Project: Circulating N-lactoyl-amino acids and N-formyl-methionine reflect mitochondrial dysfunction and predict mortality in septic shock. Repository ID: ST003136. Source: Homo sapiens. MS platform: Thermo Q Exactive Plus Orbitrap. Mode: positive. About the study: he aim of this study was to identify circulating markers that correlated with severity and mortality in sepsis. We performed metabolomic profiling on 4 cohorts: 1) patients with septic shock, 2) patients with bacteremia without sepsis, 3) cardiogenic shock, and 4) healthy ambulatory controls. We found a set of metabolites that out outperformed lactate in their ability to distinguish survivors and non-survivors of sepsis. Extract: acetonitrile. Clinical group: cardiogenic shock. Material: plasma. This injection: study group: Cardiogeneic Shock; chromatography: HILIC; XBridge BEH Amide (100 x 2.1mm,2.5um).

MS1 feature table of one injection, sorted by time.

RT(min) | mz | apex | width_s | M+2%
5.29 | 136.062 | 6.0e4 | 12 | -
5.29 | 259.061 | 5.9e4 | 6 | -
5.29 | 312.050 | 5.2e4 | 5 | -
5.31 | 417.198 | 1.0e6 | 5 | -
5.31 | 295.129 | 7.4e5 | 5 | -
5.31 | 134.081 | 4.3e5 | 7 | -
5.31 | 359.124 | 3.4e5 | 9 | -
5.31 | 215.139 | 3.3e5 | 19 | -
5.31 | 202.069 | 3.1e5 | 8 | -
5.31 | 267.109 | 3.0e5 | 5 | -
5.31 | 205.101 | 2.5e5 | 5 | -
5.31 | 430.162 | 2.0e5 | 11 | -
5.31 | 125.071 | 1.7e5 | 12 | -
5.31 | 235.079 | 1.7e5 | 5 | -
5.31 | 184.058 | 1.7e5 | 6 | -
5.31 | 234.982 | 1.5e5 | 6 | -
5.31 | 120.066 | 1.4e5 | 8 | -
5.31 | 254.026 | 1.0e5 | 5 | -
5.31 | 349.073 | 1.0e5 | 5 | -
5.31 | 226.155 | 9.8e4 | 6 | -
5.31 | 407.076 | 9.4e4 | 19 | -
5.31 | 283.094 | 7.9e4 | 8 | -
5.31 | 261.077 | 6.9e4 | 7 | -
5.31 | 281.030 | 6.2e4 | 6 | -
5.31 | 252.143 | 5.8e4 | 5 | -
5.31 | 170.093 | 5.7e4 | 18 | -
5.31 | 243.134 | 5.5e4 | 14 | -
5.31 | 196.097 | 5.3e4 | 5 | -
5.33 | 344.207 | 7.8e5 | 5 | -
5.33 | 548.291 | 5.8e5 | 5 | -
5.33 | 194.118 | 5.3e5 | 39 | -
5.33 | 317.056 | 5.0e5 | 22 | -
5.33 | 161.092 | 5.0e5 | 5 | -
5.33 | 88.076 | 4.0e5 | 21 | -
5.33 | 230.186 | 3.3e5 | 8 | -
5.33 | 388.074 | 3.2e5 | 6 | -
5.33 | 117.066 | 3.1e5 | 6 | -
5.33 | 75.055 | 2.6e5 | 18 | -
5.33 | 76.076 | 2.5e5 | 10 | -
5.33 | 442.207 | 2.3e5 | 5 | -
5.33 | 218.081 | 2.1e5 | 5 | -
5.33 | 469.245 | 2.1e5 | 6 | -
5.33 | 270.958 | 2.1e5 | 6 | -
5.33 | 632.313 | 2.0e5 | 5 | -
5.33 | 432.064 | 2.0e5 | 8 | -
5.33 | 85.040 | 1.8e5 | 115 | -
5.33 | 104.992 | 1.5e5 | 10 | -
5.33 | 178.108 | 1.0e5 | 5 | -
5.33 | 175.144 | 9.1e4 | 6 | -
5.33 | 228.974 | 8.3e4 | 6 | -
5.33 | 98.071 | 7.8e4 | 24 | -
5.33 | 272.955 | 7.1e4 | 6 | -
5.33 | 97.040 | 7.0e4 | 18 | -
5.33 | 172.097 | 6.0e4 | 12 | -
5.33 | 315.087 | 5.7e4 | 7 | -
5.33 | 87.046 | 5.4e4 | 8 | -
5.33 | 200.997 | 5.2e4 | 8 | -
5.33 | 107.967 | 5.1e4 | 6 | -
5.33 | 113.071 | 5.0e4 | 10 | -
5.35 | 144.077 | 7.6e5 | 5 | -
5.35 | 144.928 | 5.6e5 | 4 | -
5.35 | 128.954 | 5.3e5 | 4 | -
5.35 | 93.065 | 3.6e5 | 6 | -
5.35 | 119.073 | 3.6e5 | 5 | -
5.35 | 279.048 | 2.6e5 | 10 | -
5.35 | 131.082 | 1.7e5 | 5 | -
5.35 | 96.922 | 1.6e5 | 4 | -
5.35 | 160.108 | 1.6e5 | 5 | -
5.35 | 249.037 | 1.6e5 | 4 | -
5.35 | 224.044 | 1.2e5 | 7 | -
5.35 | 187.144 | 1.1e5 | 6 | -
5.35 | 117.102 | 6.3e4 | 6 | -
5.37 | 105.074 | 9.3e5 | 5 | -
5.37 | 166.086 | 8.9e5 | 5 | -
5.37 | 160.097 | 6.8e5 | 6 | -
5.37 | 375.098 | 1.9e5 | 8 | -
5.37 | 227.045 | 1.3e5 | 5 | -
5.37 | 446.136 | 9.4e4 | 6 | -
5.39 | 129.066 | 6.0e5 | 6 | -
5.39 | 283.063 | 2.7e5 | 5 | -
5.39 | 78.956 | 2.6e5 | 6 | -
5.39 | 281.090 | 8.8e4 | 7 | -
5.41 | 181.981 | 6.7e5 | 4 | -
5.41 | 198.053 | 3.5e5 | 6 | -
5.41 | 414.744 | 2.2e5 | 6 | -
5.41 | 204.042 | 2.2e5 | 4 | -
5.41 | 476.744 | 2.0e5 | 5 | -
5.41 | 370.754 | 1.4e5 | 5 | -
5.41 | 338.832 | 1.1e5 | 6 | -
5.41 | 314.845 | 1.1e5 | 5 | -
5.41 | 191.982 | 8.3e4 | 5 | -
5.43 | 375.936 | 9.6e5 | 3 | -
5.43 | 263.003 | 3.8e5 | 7 | -
5.43 | 267.111 | 3.5e5 | 14 | -
5.43 | 279.957 | 3.4e5 | 5 | -
5.43 | 166.951 | 2.8e5 | 8 | -
5.43 | 242.079 | 2.4e5 | 6 | -
5.43 | 510.741 | 2.3e5 | 14 | -
5.43 | 169.961 | 2.2e5 | 9 | -
5.43 | 232.074 | 1.5e5 | 13 | -
5.43 | 476.763 | 1.1e5 | 5 | -
5.43 | 355.012 | 9.4e4 | 7 | -
5.43 | 402.098 | 8.1e4 | 7 | -
5.45 | 374.809 | 1.0e6 | 15 | -
5.45 | 256.982 | 5.6e5 | 8 | -
5.45 | 136.994 | 4.9e5 | 6 | -
5.45 | 77.927 | 4.4e5 | 6 | -
5.45 | 274.910 | 4.3e5 | 10 | -
5.45 | 570.762 | 4.3e5 | 14 | -
5.45 | 532.807 | 4.2e5 | 14 | -
5.45 | 474.784 | 4.1e5 | 7 | -
5.45 | 766.713 | 4.0e5 | 12 | -
5.45 | 608.718 | 3.5e5 | 7 | -
5.45 | 356.855 | 3.2e5 | 8 | -
5.45 | 670.737 | 2.9e5 | 7 | -
5.45 | 109.917 | 2.8e5 | 13 | -
5.45 | 138.932 | 2.6e5 | 3 | -
5.45 | 98.926 | 2.5e5 | 16 | -
5.45 | 610.717 | 2.4e5 | 6 | -
5.45 | 179.877 | 2.1e5 | 14 | -
5.45 | 534.805 | 2.1e5 | 8 | -
5.45 | 589.749 | 2.0e5 | 6 | -
5.45 | 235.039 | 1.9e5 | 7 | -
5.45 | 79.990 | 1.8e5 | 16 | -
5.45 | 526.772 | 1.8e5 | 13 | -
5.45 | 624.750 | 1.8e5 | 8 | -
5.45 | 834.690 | 1.7e5 | 7 | -
5.45 | 114.893 | 1.7e5 | 16 | -
5.45 | 454.832 | 1.6e5 | 13 | -
5.45 | 434.829 | 1.4e5 | 14 | -
5.45 | 650.787 | 1.4e5 | 5 | -
5.45 | 708.827 | 1.3e5 | 9 | -
5.45 | 552.809 | 1.2e5 | 5 | -
5.45 | 308.850 | 1.2e5 | 13 | -
5.45 | 123.920 | 1.1e5 | 5 | -
5.45 | 258.981 | 1.1e5 | 7 | -
5.45 | 560.729 | 8.5e4 | 5 | -
5.45 | 151.950 | 6.7e4 | 5 | -
5.47 | 822.779 | 1.1e6 | 6 | 60
5.47 | 532.845 | 1.1e6 | 7 | -
5.47 | 862.715 | 1.0e6 | 6 | 69
5.47 | 122.925 | 1.0e6 | 13 | -
5.47 | 414.897 | 8.6e5 | 8 | -
5.47 | 318.879 | 8.4e5 | 10 | -
5.47 | 630.823 | 8.3e5 | 6 | -
5.47 | 584.815 | 7.0e5 | 8 | -
5.47 | 630.782 | 6.4e5 | 8 | -
5.47 | 512.874 | 6.0e5 | 8 | -
5.47 | 220.902 | 5.5e5 | 12 | -
5.47 | 112.896 | 5.4e5 | 15 | -
5.47 | 962.687 | 5.4e5 | 6 | -
5.47 | 668.737 | 5.2e5 | 6 | -
5.47 | 513.054 | 5.0e5 | 5 | -
5.47 | 376.807 | 4.2e5 | 14 | -
5.47 | 428.796 | 4.0e5 | 15 | -
5.47 | 214.084 | 4.0e5 | 5 | -
5.47 | 804.672 | 4.0e5 | 7 | -
5.47 | 687.727 | 3.8e5 | 7 | -
5.47 | 716.746 | 3.8e5 | 7 | -
5.47 | 610.851 | 3.6e5 | 8 | -
5.47 | 715.748 | 3.6e5 | 8 | -
5.47 | 920.756 | 3.5e5 | 6 | -
5.47 | 632.782 | 3.5e5 | 9 | -
5.47 | 586.813 | 3.5e5 | 8 | -
5.47 | 618.771 | 3.3e5 | 6 | -
5.47 | 617.771 | 3.2e5 | 6 | -
5.47 | 728.802 | 3.2e5 | 7 | -
5.47 | 736.713 | 3.2e5 | 5 | -
5.47 | 706.695 | 3.1e5 | 8 | -
5.47 | 588.751 | 3.1e5 | 6 | -
5.47 | 922.755 | 2.9e5 | 6 | -
5.47 | 686.728 | 2.8e5 | 5 | -
5.47 | 902.649 | 2.7e5 | 5 | -
5.47 | 474.802 | 2.4e5 | 10 | -
5.47 | 835.682 | 2.4e5 | 8 | -
5.47 | 637.740 | 2.3e5 | 7 | -
5.47 | 638.738 | 2.3e5 | 6 | -
5.47 | 785.704 | 2.2e5 | 8 | -
5.47 | 416.895 | 2.2e5 | 7 | -
5.47 | 826.776 | 2.1e5 | 8 | -
5.47 | 390.858 | 2.0e5 | 7 | -
5.47 | 933.665 | 1.9e5 | 5 | -
5.47 | 756.681 | 1.8e5 | 8 | -
5.47 | 735.716 | 1.8e5 | 5 | -
5.47 | 434.849 | 1.8e5 | 10 | -
5.47 | 83.222 | 1.6e5 | 10 | -
5.47 | 124.923 | 1.5e5 | 10 | -
5.47 | 722.726 | 1.5e5 | 12 | -
5.47 | 612.850 | 1.5e5 | 5 | -
5.47 | 222.900 | 1.4e5 | 12 | -
5.47 | 612.809 | 1.3e5 | 9 | -
5.47 | 121.916 | 9.7e4 | 10 | -
5.47 | 634.761 | 9.1e4 | 5 | -
5.47 | 476.781 | 8.4e4 | 6 | -
5.49 | 434.867 | 1.0e6 | 9 | -
5.49 | 472.786 | 9.8e5 | 14 | -
5.49 | 194.905 | 6.4e5 | 13 | -
5.49 | 960.692 | 6.2e5 | 6 | -
5.49 | 388.860 | 5.9e5 | 10 | -
5.49 | 294.879 | 4.7e5 | 12 | -
